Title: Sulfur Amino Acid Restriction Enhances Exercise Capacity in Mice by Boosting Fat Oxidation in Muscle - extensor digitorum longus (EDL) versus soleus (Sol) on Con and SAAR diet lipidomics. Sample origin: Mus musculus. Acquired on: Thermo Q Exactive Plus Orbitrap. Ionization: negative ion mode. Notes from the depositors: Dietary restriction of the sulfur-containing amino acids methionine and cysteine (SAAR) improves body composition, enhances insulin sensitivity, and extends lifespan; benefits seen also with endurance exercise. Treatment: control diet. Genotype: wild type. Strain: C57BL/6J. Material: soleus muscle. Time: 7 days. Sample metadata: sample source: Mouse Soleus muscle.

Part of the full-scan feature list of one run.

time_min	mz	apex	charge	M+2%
14.07	840.621	5.1e5	-	-
14.07	601.428	4.1e5	1	-
14.07	664.964	2.8e5	-	-
14.07	862.428	2.7e5	1	-
14.07	439.379	2.7e5	-	-
14.07	776.582	2.5e5	-	-
14.07	865.776	1.9e5	-	-
14.07	936.472	1.6e5	-	-
14.07	769.570	1.2e5	-	-
14.09	748.328	6.3e5	1	-
14.09	501.415	3.1e5	-	-
14.09	763.846	1.6e5	-	-
14.09	770.569	1.4e5	-	-
14.11	676.279	8.9e5	1	39
14.11	763.195	8.1e5	1	-
14.11	476.276	7.9e5	1	-
14.11	732.497	7.3e5	1	-
14.11	496.282	6.4e5	1	-
14.11	699.736	5.8e5	1	-
14.11	952.583	4.8e5	1	31
14.11	700.931	4.4e5	-	-
14.11	615.441	4.0e5	-	-
14.11	888.621	3.9e5	1	-
14.11	777.588	2.6e5	-	-
14.11	540.270	2.2e5	-	-
14.11	820.509	2.1e5	-	-
14.11	405.036	1.8e5	-	-
14.11	796.508	1.4e5	-	-
14.11	804.617	1.3e5	-	-
14.11	941.609	1.2e5	-	-
14.11	767.689	1.0e5	-	-
14.14	687.311	3.7e5	-	-
14.14	561.525	3.1e5	-	-
14.14	456.270	2.7e5	-	-
14.14	536.294	2.0e5	-	-
14.14	562.529	1.8e5	-	-
14.14	560.279	1.6e5	-	-
14.14	896.539	1.5e5	-	-
14.14	841.816	1.2e5	-	-
14.14	760.305	1.1e5	-	-
